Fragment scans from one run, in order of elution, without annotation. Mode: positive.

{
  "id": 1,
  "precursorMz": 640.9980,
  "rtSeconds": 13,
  "mz_values": [303.0252, 287.0509, 271.0771, 249.0971, 317.0388, 227.1122, 265.0693, 305.0238, 301.0649, 241.1290, 535.1384, 304.0288, 212.8486, 289.0494, 288.0529, 156.0763, 551.1082, 210.0894],
  "intensity_values": [100.0, 84.4, 27.2, 23.6, 21.4, 19.6, 19.6, 15.0, 13.7, 11.7, 10.7, 10.3, 10.1, 10.1, 10.0, 7.8, 7.3, 7.3]
}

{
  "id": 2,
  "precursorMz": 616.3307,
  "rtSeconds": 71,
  "mz_values": [616.3259, 540.0063, 503.2450, 558.0193, 256.1284, 141.1022, 475.9921, 369.2160, 477.9956, 393.9727, 282.1783, 504.2516, 339.1660, 455.9862, 211.1438, 169.0942, 183.1492, 351.9600],
  "intensity_values": [100.0, 86.0, 64.4, 30.9, 24.8, 22.9, 20.2, 18.6, 18.1, 17.7, 17.2, 16.8, 15.9, 15.9, 15.8, 13.6, 12.4, 11.9]
}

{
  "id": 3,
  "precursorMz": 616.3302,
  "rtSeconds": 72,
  "mz_values": [540.0046, 616.3317, 503.2477, 477.9885, 211.1433, 256.1295, 282.1801, 558.0110, 169.0969, 339.1722, 455.9901, 257.1299, 393.9700, 415.9643, 290.9306, 470.2616, 369.2151, 248.1255],
  "intensity_values": [100.0, 91.0, 88.3, 55.9, 48.3, 45.1, 34.6, 30.2, 28.0, 20.4, 18.9, 17.0, 16.8, 15.8, 13.7, 13.7, 13.4, 12.5]
}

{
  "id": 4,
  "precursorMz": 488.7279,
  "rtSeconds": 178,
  "mz_values": [120.0809, 255.1446, 343.2084, 177.1022, 458.2343, 272.1709, 121.0846, 276.1329, 205.0970, 175.1175, 288.0799, 191.1182, 256.1478, 326.1832, 103.0528, 344.2083, 158.0936, 359.1173],
  "intensity_values": [100.0, 41.4, 30.4, 20.7, 15.5, 13.4, 12.3, 11.2, 9.6, 9.4, 8.7, 7.0, 6.1, 5.1, 4.9, 4.5, 4.2, 4.0]
}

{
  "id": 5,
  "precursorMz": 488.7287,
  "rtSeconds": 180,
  "mz_values": [120.0808, 343.2092, 255.1445, 177.1032, 458.2376, 121.0848, 175.1191, 276.1340, 272.1731, 359.1199, 231.0592, 205.0976, 288.0827, 103.0535, 212.1381, 191.1165, 230.1452, 70.0657],
  "intensity_values": [100.0, 23.5, 23.1, 15.6, 12.4, 10.3, 9.2, 8.7, 8.0, 7.3, 7.1, 6.9, 5.9, 4.4, 4.2, 4.1, 4.1, 4.0]
}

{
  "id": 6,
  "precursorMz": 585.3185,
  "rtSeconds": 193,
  "mz_values": [326.1673, 213.0839, 185.0893, 260.1577, 147.0748, 86.0963, 439.2509, 327.1707, 585.3223, 196.0586, 298.1735, 130.0479, 214.0868, 308.1573, 261.1588, 211.1413, 440.2516, 183.1480],
  "intensity_values": [100.0, 88.8, 47.5, 40.6, 40.1, 28.9, 23.3, 18.1, 17.3, 17.0, 10.9, 10.4, 10.3, 9.4, 8.8, 7.0, 6.4, 6.3]
}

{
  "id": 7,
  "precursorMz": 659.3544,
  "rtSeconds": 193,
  "mz_values": [169.0952, 337.1830, 141.0998, 576.3063, 448.2415, 505.2719, 408.2186, 240.1307, 266.1465, 338.1879, 364.1986, 630.3432, 532.2878, 309.1895, 448.7412, 577.3100, 226.1508, 364.7002],
  "intensity_values": [100.0, 79.4, 53.3, 38.4, 30.0, 29.2, 28.3, 26.1, 25.9, 18.8, 18.7, 18.2, 17.1, 14.1, 13.9, 13.7, 12.6, 12.3]
}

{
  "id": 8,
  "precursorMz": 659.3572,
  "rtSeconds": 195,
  "mz_values": [169.0957, 337.1846, 141.1016, 576.3093, 70.0658, 448.2424, 505.2759, 364.2018, 408.2220, 266.1481, 630.3425, 323.2056, 240.1326, 338.1851, 448.7472, 506.2787, 309.1883, 434.2425],
  "intensity_values": [100.0, 94.6, 65.6, 44.6, 39.4, 36.4, 34.7, 30.5, 29.8, 28.6, 23.9, 23.2, 22.9, 17.7, 17.6, 16.9, 15.7, 15.0]
}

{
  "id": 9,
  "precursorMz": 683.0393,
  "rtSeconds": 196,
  "mz_values": [169.0959, 337.1863, 141.1030, 505.2743, 266.1482, 240.1349, 673.3692, 364.1980, 448.2515, 309.1918, 70.0665, 434.2381, 311.1689, 408.2247, 506.2833, 338.1935, 579.6552, 448.7520],
  "intensity_values": [100.0, 90.2, 52.1, 44.4, 30.4, 28.0, 26.1, 17.4, 17.4, 17.3, 16.0, 14.5, 14.5, 13.2, 11.3, 10.9, 10.8, 10.7]
}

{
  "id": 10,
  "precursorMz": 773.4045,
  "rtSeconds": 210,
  "mz_values": [432.2087, 229.1181, 433.2109, 169.0965, 201.1239, 256.1306, 342.1978, 339.1638, 264.1168, 439.2545, 396.1882, 357.1756, 141.1012, 545.2949, 299.1382, 189.0829, 335.1594, 434.2190],
  "intensity_values": [100.0, 21.1, 17.4, 14.1, 10.6, 9.6, 7.8, 7.7, 6.9, 6.7, 6.3, 6.0, 5.4, 5.2, 5.1, 4.3, 4.1, 3.8]
}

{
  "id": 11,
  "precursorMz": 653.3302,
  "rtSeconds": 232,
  "mz_values": [653.3367, 173.1286, 270.1102, 357.1379, 159.0760, 375.1498, 201.1223, 217.0811, 460.2406, 470.2297, 330.1498, 110.0706, 286.1104, 102.0550, 199.0732, 443.2162, 199.1465, 215.1400],
  "intensity_values": [100.0, 6.9, 6.8, 5.9, 4.4, 4.4, 4.2, 3.6, 3.1, 3.0, 2.8, 2.8, 2.7, 2.6, 2.6, 2.5, 2.4, 2.4]
}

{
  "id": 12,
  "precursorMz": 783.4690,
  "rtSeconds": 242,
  "mz_values": [300.1913, 183.1490, 129.1020, 520.2767, 211.1436, 692.3995, 199.1779, 301.1945, 783.4697, 355.2704, 393.2105, 423.2248, 195.1131, 595.3428, 597.3367, 296.1583, 521.2818, 391.2388],
  "intensity_values": [100.0, 66.0, 64.2, 42.6, 37.8, 32.8, 20.0, 18.3, 17.7, 16.3, 16.2, 15.3, 13.9, 13.7, 13.0, 12.5, 12.0, 11.7]
}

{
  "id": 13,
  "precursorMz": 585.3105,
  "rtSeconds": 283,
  "mz_values": [135.0029, 157.0599, 184.0737, 439.1487, 498.2497, 319.1192, 104.1085, 527.2360, 457.1607, 531.2346, 227.1385, 194.0449, 509.2258, 128.9564, 440.2400, 132.9879, 387.0798, 369.0721],
  "intensity_values": [100.0, 49.0, 29.6, 19.8, 19.0, 18.4, 16.8, 15.4, 13.8, 12.3, 11.5, 9.8, 9.7, 7.3, 6.7, 6.4, 6.0, 5.7]
}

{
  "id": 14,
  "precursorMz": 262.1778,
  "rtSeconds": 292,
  "mz_values": [110.0715, 156.0758, 210.0865, 164.0807, 122.0695, 95.0635, 83.0869],
  "intensity_values": [100.0, 29.6, 14.9, 12.7, 9.3, 6.7, 4.9]
}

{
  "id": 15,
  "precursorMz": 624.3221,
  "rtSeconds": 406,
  "mz_values": [622.0287, 363.2889, 540.0051, 364.2928, 477.9879, 558.0175, 475.9935, 289.2529, 155.0102],
  "intensity_values": [100.0, 23.8, 10.3, 5.6, 3.7, 3.6, 3.0, 2.4, 2.4]
}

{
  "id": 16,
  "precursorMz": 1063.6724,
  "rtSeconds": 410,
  "mz_values": [544.3383, 542.3219, 520.3395, 184.0731, 104.1078, 521.3386, 545.3438, 483.2511, 543.3212, 1063.6707, 484.2543, 1061.6559, 566.3257, 546.3451, 526.3294, 466.2963, 522.3379, 534.3485],
  "intensity_values": [100.0, 91.0, 80.7, 49.6, 41.7, 33.9, 32.5, 32.0, 25.0, 19.4, 13.3, 13.1, 8.4, 7.8, 4.8, 4.5, 4.3, 3.0]
}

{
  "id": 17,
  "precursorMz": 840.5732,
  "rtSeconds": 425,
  "mz_values": [544.3387, 485.2628, 545.3436, 146.9812, 339.2901, 486.2686, 184.0733, 546.3474, 509.2535, 568.3278, 86.0942, 569.3466, 340.2930],
  "intensity_values": [100.0, 52.7, 21.7, 17.6, 12.9, 11.3, 5.1, 4.4, 2.8, 2.8, 2.4, 2.3, 2.2]
}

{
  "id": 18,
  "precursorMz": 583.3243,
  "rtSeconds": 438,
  "mz_values": [155.0101, 341.3036, 184.0723, 98.9849, 267.2673, 342.3073, 317.0657, 123.1165, 156.0152, 421.2714, 109.1013, 243.0238, 477.2204, 83.0873, 109.0303, 137.1322],
  "intensity_values": [100.0, 42.9, 32.1, 18.4, 13.0, 10.6, 6.7, 6.4, 6.2, 4.8, 4.5, 3.7, 3.7, 3.3, 3.0, 3.0]
}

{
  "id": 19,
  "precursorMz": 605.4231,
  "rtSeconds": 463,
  "mz_values": [605.4235, 184.0729, 487.2824, 345.2391, 211.2097],
  "intensity_values": [100.0, 53.5, 3.9, 3.5, 3.1]
}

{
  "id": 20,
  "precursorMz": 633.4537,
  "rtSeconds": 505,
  "mz_values": [633.4557, 184.0721],
  "intensity_values": [100.0, 15.8]
}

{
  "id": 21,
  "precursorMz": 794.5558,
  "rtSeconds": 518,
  "mz_values": [184.0732, 495.4036, 617.5122, 496.4078, 635.5288, 607.5610, 185.0771, 606.5550, 535.4373, 146.9820, 636.5263, 277.2154, 735.5392, 792.5745, 735.4467, 737.4734],
  "intensity_values": [100.0, 28.7, 21.8, 16.3, 14.4, 7.8, 7.5, 7.2, 6.4, 6.1, 5.8, 5.6, 5.5, 4.8, 4.5, 4.4]
}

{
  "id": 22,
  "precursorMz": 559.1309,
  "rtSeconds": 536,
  "mz_values": [559.1301, 559.4137],
  "intensity_values": [100.0, 8.7]
}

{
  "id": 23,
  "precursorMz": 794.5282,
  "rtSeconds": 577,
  "mz_values": [184.0733, 611.4647, 794.5352, 735.4556, 146.9825, 612.4644, 737.4721, 185.0745, 613.4756, 736.4567, 605.5544, 615.5007, 86.0980, 739.4900, 657.5181, 792.5771, 738.4740, 614.4800],
  "intensity_values": [100.0, 33.0, 26.2, 17.3, 11.5, 9.9, 9.6, 9.4, 8.8, 8.5, 6.8, 6.3, 5.5, 4.9, 4.5, 4.3, 3.6, 3.5]
}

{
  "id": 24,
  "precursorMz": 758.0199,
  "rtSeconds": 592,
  "mz_values": [184.0732, 758.0242, 481.2313, 615.4954, 756.5107, 293.2119, 367.2464, 307.2964, 351.2543, 185.0781, 226.9496, 333.2364, 429.2009],
  "intensity_values": [100.0, 16.9, 13.9, 12.6, 8.8, 7.4, 7.4, 6.8, 6.7, 5.2, 4.2, 4.0, 3.9]
}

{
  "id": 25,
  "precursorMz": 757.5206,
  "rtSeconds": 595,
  "mz_values": [184.0727, 367.2443, 293.2106, 617.5099, 307.2957, 615.5118, 616.4977, 185.0754, 754.5212, 614.4740, 755.5474, 277.2155],
  "intensity_values": [100.0, 13.5, 10.3, 8.9, 7.1, 6.5, 5.9, 5.7, 5.5, 5.4, 5.3, 4.6]
}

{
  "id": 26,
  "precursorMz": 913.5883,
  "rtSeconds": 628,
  "mz_values": [913.5869, 853.7371, 854.7249, 631.3325, 80.9495],
  "intensity_values": [100.0, 9.7, 7.0, 5.3, 4.1]
}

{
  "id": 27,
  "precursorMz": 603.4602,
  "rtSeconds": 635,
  "mz_values": [601.5288, 603.4594, 601.4459, 319.2290, 291.1933, 557.5040, 128.9603, 293.2105],
  "intensity_values": [100.0, 98.2, 11.2, 7.8, 5.8, 5.7, 5.3, 5.3]
}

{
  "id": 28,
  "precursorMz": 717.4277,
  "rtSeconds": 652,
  "mz_values": [497.2801, 498.2830, 717.4271, 441.2190, 193.1587, 442.2175, 499.2904, 243.1306, 151.1162],
  "intensity_values": [100.0, 43.5, 20.3, 10.5, 4.0, 3.1, 2.8, 2.4, 2.3]
}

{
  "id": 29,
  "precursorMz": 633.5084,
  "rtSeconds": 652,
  "mz_values": [631.4896, 633.5042, 630.4764, 339.2889, 585.5336],
  "intensity_values": [100.0, 53.3, 19.0, 5.4, 3.9]
}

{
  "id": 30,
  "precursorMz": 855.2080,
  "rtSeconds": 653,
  "mz_values": [855.2083, 299.0636, 356.0697, 357.0661, 285.0045],
  "intensity_values": [100.0, 4.0, 2.7, 2.4, 2.3]
}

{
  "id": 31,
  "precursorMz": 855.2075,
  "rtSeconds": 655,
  "mz_values": [855.2071, 355.0710, 357.0714, 299.0602, 359.0357, 225.0500, 361.0261, 356.0714, 358.0692, 853.5961, 285.0122, 360.0271, 371.1007, 373.0919, 575.5025],
  "intensity_values": [100.0, 3.9, 3.1, 2.6, 2.4, 2.2, 1.8, 1.7, 1.4, 1.2, 1.1, 1.1, 1.1, 1.0, 1.0]
}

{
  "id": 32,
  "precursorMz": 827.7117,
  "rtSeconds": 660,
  "mz_values": [827.7131, 184.0766, 545.4479, 549.4939, 571.4487, 577.5179, 578.5293],
  "intensity_values": [100.0, 13.4, 7.3, 7.2, 6.2, 5.3, 5.1]
}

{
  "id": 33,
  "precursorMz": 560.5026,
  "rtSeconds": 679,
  "mz_values": [560.5027, 559.5166, 559.1263],
  "intensity_values": [100.0, 15.4, 3.1]
}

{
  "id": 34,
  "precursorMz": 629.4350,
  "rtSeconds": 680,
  "mz_values": [560.5021, 561.5078, 561.4503, 562.4577, 562.5095],
  "intensity_values": [100.0, 34.7, 19.8, 9.4, 8.8]
}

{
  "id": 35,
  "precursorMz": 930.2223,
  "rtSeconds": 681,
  "mz_values": [930.2270, 355.0703],
  "intensity_values": [100.0, 6.6]
}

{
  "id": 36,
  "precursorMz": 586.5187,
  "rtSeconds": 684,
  "mz_values": [586.5170, 240.6836],
  "intensity_values": [100.0, 4.3]
}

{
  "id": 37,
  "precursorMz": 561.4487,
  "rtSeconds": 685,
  "mz_values": [262.2535, 559.5175, 561.4482, 280.2648, 250.2554, 559.1312, 263.2576, 284.2922],
  "intensity_values": [100.0, 44.6, 29.4, 12.3, 11.7, 9.3, 8.6, 5.4]
}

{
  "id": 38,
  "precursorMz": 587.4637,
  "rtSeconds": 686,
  "mz_values": [585.4482, 587.4644, 529.3829],
  "intensity_values": [100.0, 42.7, 6.7]
}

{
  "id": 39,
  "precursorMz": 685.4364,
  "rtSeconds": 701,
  "mz_values": [685.4363],
  "intensity_values": [100.0]
}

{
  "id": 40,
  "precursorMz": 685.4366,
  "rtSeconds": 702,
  "mz_values": [685.4365],
  "intensity_values": [100.0]
}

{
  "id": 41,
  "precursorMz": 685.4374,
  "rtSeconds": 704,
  "mz_values": [685.4371],
  "intensity_values": [100.0]
}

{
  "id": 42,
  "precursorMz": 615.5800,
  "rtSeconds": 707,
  "mz_values": [615.5806, 613.5486],
  "intensity_values": [100.0, 3.4]
}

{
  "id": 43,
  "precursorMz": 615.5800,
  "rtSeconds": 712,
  "mz_values": [615.5811, 613.5406],
  "intensity_values": [100.0, 1.7]
}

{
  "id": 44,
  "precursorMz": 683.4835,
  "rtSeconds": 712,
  "mz_values": [615.4982, 616.4992, 617.5076, 615.4360, 90.9791],
  "intensity_values": [100.0, 37.2, 8.6, 5.1, 3.0]
}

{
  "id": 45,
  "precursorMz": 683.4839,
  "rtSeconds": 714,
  "mz_values": [615.4979, 616.5007, 617.4965, 90.9748],
  "intensity_values": [100.0, 41.2, 6.8, 3.5]
}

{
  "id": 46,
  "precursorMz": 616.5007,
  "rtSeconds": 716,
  "mz_values": [615.5796, 616.5863, 615.4973, 616.4977],
  "intensity_values": [100.0, 47.3, 37.5, 15.8]
}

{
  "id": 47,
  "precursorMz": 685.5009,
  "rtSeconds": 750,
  "mz_values": [617.5131, 618.5167, 619.5187, 90.9773],
  "intensity_values": [100.0, 45.2, 10.4, 4.2]
}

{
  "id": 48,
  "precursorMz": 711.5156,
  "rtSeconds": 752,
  "mz_values": [643.5250, 644.5281, 645.5317],
  "intensity_values": [100.0, 37.4, 13.1]
}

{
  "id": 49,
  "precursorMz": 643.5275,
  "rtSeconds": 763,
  "mz_values": [643.5287, 339.2924],
  "intensity_values": [100.0, 4.8]
}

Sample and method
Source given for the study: food metagenome
MS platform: maXis
Preparation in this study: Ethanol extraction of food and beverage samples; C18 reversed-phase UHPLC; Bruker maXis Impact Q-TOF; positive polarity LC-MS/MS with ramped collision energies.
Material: food and beverage
Method: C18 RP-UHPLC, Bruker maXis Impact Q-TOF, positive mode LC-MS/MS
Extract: ethanol
Data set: Global Foodomics dataset 3500
Tags: food
